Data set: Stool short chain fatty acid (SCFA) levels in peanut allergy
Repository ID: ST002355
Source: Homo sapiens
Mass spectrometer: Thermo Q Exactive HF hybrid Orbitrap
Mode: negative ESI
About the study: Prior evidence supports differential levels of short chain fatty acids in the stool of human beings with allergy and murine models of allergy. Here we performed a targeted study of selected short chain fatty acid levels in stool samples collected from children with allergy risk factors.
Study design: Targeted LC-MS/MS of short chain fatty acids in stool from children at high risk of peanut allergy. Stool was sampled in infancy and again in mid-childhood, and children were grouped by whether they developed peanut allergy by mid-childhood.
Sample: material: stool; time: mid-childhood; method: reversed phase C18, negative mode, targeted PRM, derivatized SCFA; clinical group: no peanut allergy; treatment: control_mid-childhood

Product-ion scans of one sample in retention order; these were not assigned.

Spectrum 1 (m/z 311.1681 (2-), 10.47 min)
MZ,relative abundance
55.7871,0.007
60.6414,0.007
62.8668,0.008
71.1927,0.008
94.9815,0.008
183.0109,0.098
184.0184,0.017
197.0265,0.017
198.0341,0.014
245.6949,0.008
311.1680,1.000

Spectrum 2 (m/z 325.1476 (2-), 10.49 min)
MZ,relative abundance
170.0032,0.040
183.0111,1.000
184.0193,0.069
197.0264,0.034
325.1462,0.893

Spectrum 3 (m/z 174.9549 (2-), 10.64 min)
MZ,relative abundance
116.9270,0.031
118.9648,0.220
146.9598,1.000
174.9550,0.103

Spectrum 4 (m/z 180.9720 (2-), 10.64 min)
MZ,relative abundance
57.1236,0.024
65.3811,0.023
92.9924,0.310
112.9842,0.760
136.9823,1.000
152.9163,0.022
176.0447,0.021
180.9724,0.276

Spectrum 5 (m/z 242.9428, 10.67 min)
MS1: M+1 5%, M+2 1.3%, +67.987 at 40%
MZ,relative abundance
118.9645,0.066
146.9598,0.746
174.9548,1.000

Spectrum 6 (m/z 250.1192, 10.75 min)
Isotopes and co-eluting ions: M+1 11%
MZ,relative abundance
137.0343,0.350
151.0500,0.046
152.0451,0.182
207.1130,0.106
250.1189,1.000

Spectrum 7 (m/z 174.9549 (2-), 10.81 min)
MZ,relative abundance
116.9271,0.028
118.9648,0.210
146.9598,1.000
174.9549,0.098

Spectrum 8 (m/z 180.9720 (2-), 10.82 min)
MZ,relative abundance
57.1241,0.021
92.9923,0.393
106.9284,0.023
112.9841,0.809
136.9822,1.000
141.3399,0.020
180.9722,0.275
182.6835,0.021

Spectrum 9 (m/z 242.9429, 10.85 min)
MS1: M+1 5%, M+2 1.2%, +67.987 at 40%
MZ,relative abundance
118.9651,0.053
146.9598,0.681
174.9549,1.000

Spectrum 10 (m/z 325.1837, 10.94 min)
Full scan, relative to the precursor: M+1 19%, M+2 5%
MZ,relative abundance
183.0110,0.135
325.1836,1.000

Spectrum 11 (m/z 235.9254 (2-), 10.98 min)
MZ,relative abundance
57.0418,0.039
62.0993,0.044
73.5171,0.055
87.9239,0.569
88.9317,0.100
90.9473,0.082
101.9396,0.076
102.9473,0.299
103.9188,1.000
104.9267,0.069
105.9340,0.063
106.9424,0.163
107.8152,0.048
109.5942,0.043
123.9451,0.115
145.9303,0.056
146.9374,0.358
164.9301,0.070
190.9272,0.165

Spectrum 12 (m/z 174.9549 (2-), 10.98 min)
MZ,relative abundance
116.9271,0.031
118.9648,0.220
146.9598,1.000
174.9551,0.099

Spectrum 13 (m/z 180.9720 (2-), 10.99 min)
MZ,relative abundance
92.9187,0.021
92.9924,0.312
112.9842,0.877
136.9822,1.000
162.4168,0.021
180.9725,0.236
